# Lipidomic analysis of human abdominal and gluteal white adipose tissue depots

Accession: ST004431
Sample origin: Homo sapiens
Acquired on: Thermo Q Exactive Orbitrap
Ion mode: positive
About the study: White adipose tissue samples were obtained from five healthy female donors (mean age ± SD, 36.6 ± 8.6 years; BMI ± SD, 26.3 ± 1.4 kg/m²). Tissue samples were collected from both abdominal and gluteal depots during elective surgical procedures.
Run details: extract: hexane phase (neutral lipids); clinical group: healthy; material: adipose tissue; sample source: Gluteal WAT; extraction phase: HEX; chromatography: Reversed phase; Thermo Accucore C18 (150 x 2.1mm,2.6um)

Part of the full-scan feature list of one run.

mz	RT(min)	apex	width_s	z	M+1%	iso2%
401.2174	22.46	2.0e5	21	-	-	-
994.7608	22.50	6.8e5	26	-	-	-
464.3589	22.50	4.0e5	221	-	-	-
251.2008	22.50	3.4e5	24	-	-	-
684.2024	22.50	3.1e5	37	-	-	-
496.4222	22.50	2.5e5	31	-	-	-
286.2381	22.50	2.1e5	29	-	-	-
253.2166	22.55	1.4e5	13	-	-	-
905.6632	22.59	1.3e6	13	-	-	-
1045.7643	22.59	7.5e5	18	-	-	-
339.2897	22.59	5.4e5	652	-	-	-
976.8857	22.63	1.1e6	18	1	46	-
860.7702	22.63	2.8e5	32	-	-	-
903.9549	22.68	1.2e6	21	-	-	-
474.3070	22.68	3.6e5	639	-	-	-
865.7681	22.72	5.3e5	13	-	-	-
341.3054	22.72	2.8e5	633	-	-	-
822.7927	22.77	1.2e6	16	-	-	-
610.5416	22.77	6.4e5	644	-	-	-
607.5582	22.86	1.1e6	26	-	-	-
863.7925	22.86	1.0e6	11	-	-	-
408.3692	22.86	2.7e5	26	-	-	-
950.8726	22.90	8.9e5	16	-	-	-
549.4884	22.90	3.9e5	45	-	-	-
336.3110	22.90	1.7e5	101	-	-	-
971.8866	22.94	1.1e6	24	-	-	-
954.8490	22.94	8.3e5	13	-	-	-
941.7269	22.94	7.0e5	24	1	84	-
570.4582	22.94	4.4e5	641	-	-	-
1087.7349	22.94	4.2e5	16	-	-	-
309.2273	22.94	2.2e5	66	-	-	-
589.5557	22.99	1.1e6	24	1	34	-
839.7503	22.99	8.1e5	16	-	-	-
1019.7433	22.99	8.0e5	11	-	-	-
968.7433	22.99	5.7e5	24	-	-	-
394.3533	22.99	4.9e5	586	-	-	-
608.5701	22.99	1.8e5	16	-	-	-
395.3641	23.03	1.1e6	665	-	-	-
1008.8941	23.03	7.4e5	24	1	76	-
796.7750	23.03	5.6e5	13	-	-	-
865.7669	23.03	3.3e5	29	-	-	-
970.8815	23.08	1.2e6	45	-	-	-
845.7996	23.08	1.1e6	13	1	61	18
512.4166	23.08	3.8e5	631	-	-	-
354.2853	23.08	2.9e5	583	-	-	-
996.8987	23.08	1.7e5	16	-	-	-
848.8089	23.12	1.1e6	16	1	70	-
991.7916	23.12	6.2e5	11	1	65	-
795.7273	23.12	4.3e5	312	-	-	-
1126.9936	23.12	4.0e5	18	1	78	-
924.8545	23.12	3.9e5	13	-	-	-
618.3494	23.12	3.8e5	589	-	-	-
592.5398	23.12	3.1e5	34	-	-	-
767.6598	23.12	1.9e5	48	-	-	-
647.3838	23.12	1.8e5	58	-	-	-
308.2798	23.12	1.7e5	56	-	-	-
509.3886	23.12	1.3e5	32	-	-	-
895.7733	23.16	1.4e6	16	1	78	-
939.7789	23.16	7.0e5	24	1	77	-
993.7323	23.16	6.6e5	11	-	-	-
915.7160	23.16	5.2e5	16	1	68	-
891.7849	23.16	3.5e5	26	-	-	-
300.2901	23.16	3.4e5	641	-	-	-
619.5667	23.16	2.7e5	24	-	-	-
611.1856	23.16	2.0e5	16	-	-	-
943.8540	23.16	2.0e5	21	-	-	-
304.1546	23.16	1.9e5	32	-	-	-
552.4115	23.21	5.4e5	248	-	-	-
591.5711	23.21	5.3e5	21	1	45	-
813.7333	23.21	4.2e5	11	-	-	-
429.3733	23.21	3.2e5	122	-	-	-
766.6930	23.21	3.0e5	199	-	-	-
483.4094	23.21	1.7e5	576	-	-	-
365.1058	23.21	1.7e5	26	-	-	-
267.2324	23.21	1.3e5	18	-	-	-
874.8240	23.25	1.1e6	13	1	45	-
794.7241	23.25	7.2e5	426	-	-	-
1031.8235	23.25	4.3e5	16	1	94	-
980.8638	23.25	4.1e5	13	1	57	-
836.8910	23.25	2.8e5	10	-	-	-
350.3269	23.25	2.3e5	578	-	-	-
253.1801	23.25	1.0e5	18	-	-	-
979.8096	23.30	1.1e6	16	1	83	26
949.8203	23.30	7.5e5	26	1	60	-
488.3955	23.30	5.5e5	641	-	-	-
959.7822	23.30	4.6e5	10	-	-	-
517.4303	23.30	3.9e5	586	-	-	-
887.7487	23.30	3.8e5	16	1	57	-
565.5209	23.30	3.7e5	21	-	-	-
1010.9114	23.34	9.7e5	26	1	58	-
593.5508	23.34	4.2e5	18	1	43	-
863.7904	23.34	3.7e5	170	-	-	-
836.7410	23.34	2.0e5	10	-	-	-
545.4615	23.34	1.6e5	437	-	-	-
353.2689	23.34	1.1e5	21	-	-	-
965.7768	23.38	8.7e5	13	1	55	-
796.7393	23.38	4.8e5	336	1	66	-
591.5358	23.38	4.3e5	16	-	-	-
844.7407	23.38	3.3e5	215	1	57	-
856.7460	23.38	2.9e5	37	-	-	-
